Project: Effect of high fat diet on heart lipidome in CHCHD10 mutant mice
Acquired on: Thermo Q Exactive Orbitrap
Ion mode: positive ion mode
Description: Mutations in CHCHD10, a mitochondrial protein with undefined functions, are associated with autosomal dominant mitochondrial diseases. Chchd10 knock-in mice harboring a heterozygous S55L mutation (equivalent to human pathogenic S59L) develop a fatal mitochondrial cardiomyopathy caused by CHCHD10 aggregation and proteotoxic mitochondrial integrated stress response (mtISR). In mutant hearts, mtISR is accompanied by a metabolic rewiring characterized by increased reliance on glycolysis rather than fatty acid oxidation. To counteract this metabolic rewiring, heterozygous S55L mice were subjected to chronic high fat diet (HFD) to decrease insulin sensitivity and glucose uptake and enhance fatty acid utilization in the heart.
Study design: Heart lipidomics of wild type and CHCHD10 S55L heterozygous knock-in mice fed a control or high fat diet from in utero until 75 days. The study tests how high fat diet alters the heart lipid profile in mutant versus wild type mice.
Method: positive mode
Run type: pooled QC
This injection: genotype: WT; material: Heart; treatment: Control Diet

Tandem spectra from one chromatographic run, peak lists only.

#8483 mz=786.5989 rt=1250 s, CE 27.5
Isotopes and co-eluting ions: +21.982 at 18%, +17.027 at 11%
> 25 %: 184.0729
≤ 5 %: 86.0962

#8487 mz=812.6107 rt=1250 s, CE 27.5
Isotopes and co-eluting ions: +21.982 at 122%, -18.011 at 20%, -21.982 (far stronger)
> 25 %: 184.0730
≤ 5 %: 86.0963

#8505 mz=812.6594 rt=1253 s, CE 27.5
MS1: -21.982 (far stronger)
> 25 %: 184.0730
≤ 5 %: 86.0963

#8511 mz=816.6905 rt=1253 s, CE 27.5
> 25 %: 184.0731
≤ 5 %: 86.0963 185.0767

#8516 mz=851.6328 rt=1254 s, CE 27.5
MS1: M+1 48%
> 25 %: 184.0732
5–25 %: 86.0964 162.9555 185.0766
≤ 5 %: 792.5662

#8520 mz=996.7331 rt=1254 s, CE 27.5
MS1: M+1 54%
> 25 %: 626.5837 750.5750
5–25 %: 86.0963 146.9818 184.0727 809.6498
≤ 5 %: 627.5884

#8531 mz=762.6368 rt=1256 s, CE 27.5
> 25 %: 184.0731
≤ 5 %: 86.0963 185.0767

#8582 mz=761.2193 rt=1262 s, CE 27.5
> 25 %: 184.0731
5–25 %: 91.0573 167.0552 185.0766 239.0944 299.0611 300.0617 301.0587 302.0594 359.0276 360.0286 361.0257
≤ 5 %: 86.0963 168.0554 225.0423 240.0949 241.0909 362.0252 417.0335

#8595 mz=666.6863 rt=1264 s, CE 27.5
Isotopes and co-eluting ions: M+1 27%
> 25 %: 102.1276

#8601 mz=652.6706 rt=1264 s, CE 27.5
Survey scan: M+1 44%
> 25 %: 88.1120

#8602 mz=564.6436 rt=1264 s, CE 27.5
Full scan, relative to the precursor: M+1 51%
> 25 %: 281.2946 282.2785 299.3051 309.3257 310.3097 327.3362 564.6433
5–25 %: 251.2557 265.2714
≤ 5 %: 250.2523 264.2680

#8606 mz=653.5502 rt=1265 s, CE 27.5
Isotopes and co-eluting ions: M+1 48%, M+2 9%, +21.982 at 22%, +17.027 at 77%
> 25 %: 88.1120
5–25 %: 89.1152

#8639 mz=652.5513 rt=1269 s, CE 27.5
> 25 %: 88.1120

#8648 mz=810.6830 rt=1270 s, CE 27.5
> 25 %: 184.0730 264.2679
5–25 %: 86.0963 146.9814 252.2678 282.2784 627.5912
≤ 5 %: 630.6163 751.5841

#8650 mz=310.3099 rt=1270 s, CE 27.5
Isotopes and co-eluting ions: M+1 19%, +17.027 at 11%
> 25 %: 310.3080
≤ 5 %: 82.0932 109.1011 136.0612 164.1242 273.2419

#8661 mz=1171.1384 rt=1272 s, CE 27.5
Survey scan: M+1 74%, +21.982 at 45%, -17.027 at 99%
> 25 %: 262.2523 281.2949 282.2782 299.3050 309.3253 310.3098 327.3364 565.5651
5–25 %: 250.2527 280.2633 588.5667

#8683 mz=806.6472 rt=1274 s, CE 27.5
> 25 %: 184.0730 806.6459
5–25 %: 185.0766 387.2883 420.3227
≤ 5 %: 67.0544 81.0697 86.0963 93.0696 95.0854 322.3454

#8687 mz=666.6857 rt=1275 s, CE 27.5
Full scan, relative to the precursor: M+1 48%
> 25 %: 102.1276

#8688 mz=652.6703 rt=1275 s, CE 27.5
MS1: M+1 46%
> 25 %: 88.1120

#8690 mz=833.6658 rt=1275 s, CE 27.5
> 25 %: 184.0731
5–25 %: 833.6665
≤ 5 %: 86.0963

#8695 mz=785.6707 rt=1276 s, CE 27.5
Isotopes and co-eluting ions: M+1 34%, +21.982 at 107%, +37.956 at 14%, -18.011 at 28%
> 25 %: 184.0731 264.2681 265.2715
5–25 %: 252.2682 253.2713 282.2785 283.2821 605.6041
≤ 5 %: 587.5941

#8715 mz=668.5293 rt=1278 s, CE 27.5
> 25 %: 102.1276
5–25 %: 103.1308 668.5286

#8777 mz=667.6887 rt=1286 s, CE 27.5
> 25 %: 102.1276
5–25 %: 103.1308 327.2276 341.3046 383.2559

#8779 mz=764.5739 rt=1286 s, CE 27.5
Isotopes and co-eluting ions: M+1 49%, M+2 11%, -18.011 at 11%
> 25 %: 102.1276
5–25 %: 184.0730
≤ 5 %: 60.0810

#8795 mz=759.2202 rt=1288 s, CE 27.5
> 25 %: 184.0730
5–25 %: 91.0572 167.0550 299.0609 300.0610 359.0280 360.0287
≤ 5 %: 86.0961 239.0943

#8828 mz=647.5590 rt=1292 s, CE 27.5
> 25 %: 262.2523 263.2557
5–25 %: 250.2525 251.2557 264.2678 265.2718 280.2628 281.2662
≤ 5 %: 81.0698 83.0854 95.0854 109.1011

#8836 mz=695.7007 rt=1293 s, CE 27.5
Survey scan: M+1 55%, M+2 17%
> 25 %: 102.1276

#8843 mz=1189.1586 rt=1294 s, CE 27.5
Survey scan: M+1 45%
> 25 %: 264.2680 265.2715
5–25 %: 252.2679 282.2785 576.5707 577.5739
≤ 5 %: 253.2720 283.2821

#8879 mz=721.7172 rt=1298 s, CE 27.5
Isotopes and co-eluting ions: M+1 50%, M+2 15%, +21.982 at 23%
> 25 %: 102.1276
≤ 5 %: 60.0810

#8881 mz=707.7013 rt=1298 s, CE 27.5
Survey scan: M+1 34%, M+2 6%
> 25 %: 88.1120
≤ 5 %: 262.2524

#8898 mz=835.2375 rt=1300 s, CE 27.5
> 25 %: 184.0731
5–25 %: 86.0963 91.0574 167.0552 185.0766 239.0943 240.0950 299.0612 300.0612 301.0585 355.0692 356.0702 357.0672 358.0683
≤ 5 %: 225.0425 241.0913 285.0089 359.0263 360.0292 361.0254 652.5980

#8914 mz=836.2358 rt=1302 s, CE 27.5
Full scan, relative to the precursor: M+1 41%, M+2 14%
> 25 %: 184.0731
5–25 %: 86.0963 91.0574 167.0552 185.0766 239.0944 240.0955 241.0918 299.0610 300.0619 301.0586 355.0694 356.0699 357.0670 358.0667 361.0264 652.5970
≤ 5 %: 73.0467 102.1276 168.0556 169.0517 225.0424 285.0091 286.0081 287.0067 359.0279 359.0652 360.0266

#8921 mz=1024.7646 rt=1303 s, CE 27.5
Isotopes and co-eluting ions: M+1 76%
> 25 %: 86.0963 654.6141 778.6063
5–25 %: 146.9815 184.0733 655.6144 694.3744 837.6771

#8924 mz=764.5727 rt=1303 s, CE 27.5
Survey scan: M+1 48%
> 25 %: 102.1276
5–25 %: 184.0731

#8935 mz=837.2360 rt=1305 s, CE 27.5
> 25 %: 86.0963 654.6147 778.6069
5–25 %: 146.9815 184.0731
≤ 5 %: 614.6213

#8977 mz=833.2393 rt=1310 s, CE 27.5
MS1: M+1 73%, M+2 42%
> 25 %: 184.0731
5–25 %: 91.0574 167.0552 185.0769 225.0431 239.0946 240.0954 285.0091 299.0612 300.0612 355.0694 356.0699 359.0279 360.0280
≤ 5 %: 59.0608 86.0964 286.0091 415.0356

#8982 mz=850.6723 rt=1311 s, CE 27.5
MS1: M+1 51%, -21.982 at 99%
> 25 %: 102.1276 850.6727
5–25 %: 120.9657 164.0079 184.0729 188.0918 293.2113 709.6096
≤ 5 %: 60.0810 74.0964 81.0698 88.1120 95.0852 97.1012 109.1008 123.1167 170.0807 242.2842 687.6276

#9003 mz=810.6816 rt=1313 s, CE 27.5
> 25 %: 184.0731
5–25 %: 189.1119 227.1273 264.2679
≤ 5 %: 86.0962 88.1121 95.0853 97.1010 125.0961 252.2682 509.3842 511.3987 605.5489

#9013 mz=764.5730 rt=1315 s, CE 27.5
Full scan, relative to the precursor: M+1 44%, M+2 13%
> 25 %: 102.1276
5–25 %: 282.2787
≤ 5 %: 60.0810 184.0732 385.2723

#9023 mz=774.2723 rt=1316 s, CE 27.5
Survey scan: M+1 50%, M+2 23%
> 25 %: 167.0552 184.0730 225.0424 239.0945 240.0952 241.0917 299.0612
5–25 %: 91.0573 168.0552 169.0518 221.0829 226.0431 227.0401 264.2681 295.1025 297.1011 300.0620 301.0585 313.1133 371.1183 392.3883 614.6215 615.6270 632.6343
≤ 5 %: 149.0449 296.1039 355.0695 370.1220

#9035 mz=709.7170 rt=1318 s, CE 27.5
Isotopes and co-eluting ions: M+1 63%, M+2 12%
> 25 %: 102.1276
≤ 5 %: 74.0964

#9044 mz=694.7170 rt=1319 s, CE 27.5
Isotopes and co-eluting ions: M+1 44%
> 25 %: 102.1275

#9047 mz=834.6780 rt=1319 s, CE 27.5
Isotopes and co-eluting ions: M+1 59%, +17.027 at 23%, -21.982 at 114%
> 25 %: 184.0730 834.6772
≤ 5 %: 86.0963 185.0765

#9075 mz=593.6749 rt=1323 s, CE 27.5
> 25 %: 309.3258 310.3096 327.3362

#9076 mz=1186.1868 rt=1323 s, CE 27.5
> 25 %: 309.3258 310.3094 327.3362
5–25 %: 592.6755 593.5964 593.6798

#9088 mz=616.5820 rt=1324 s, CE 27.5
> 25 %: 262.2523
5–25 %: 250.2522 280.2628 616.5808
≤ 5 %: 264.2680

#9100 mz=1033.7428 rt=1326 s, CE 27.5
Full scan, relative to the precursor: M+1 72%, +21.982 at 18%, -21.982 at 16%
> 25 %: 457.2318
5–25 %: 120.9658 195.0030 337.2729 439.2229 459.2478 577.5214 599.5009
≤ 5 %: 95.0853 359.2561 433.2315

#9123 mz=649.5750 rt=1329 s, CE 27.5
> 25 %: 264.2679 265.2714
5–25 %: 252.2679 253.2713 262.2525 282.2784 283.2818 339.2884 367.3199
≤ 5 %: 81.0698 83.0854 95.0854 97.1011 263.2561

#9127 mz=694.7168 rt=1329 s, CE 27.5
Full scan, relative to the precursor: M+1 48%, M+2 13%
> 25 %: 102.1276

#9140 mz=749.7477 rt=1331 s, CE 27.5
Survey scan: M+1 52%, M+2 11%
> 25 %: 102.1276
5–25 %: 88.1120
≤ 5 %: 60.0810

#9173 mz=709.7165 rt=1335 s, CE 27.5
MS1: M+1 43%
> 25 %: 88.1120
≤ 5 %: 264.2680
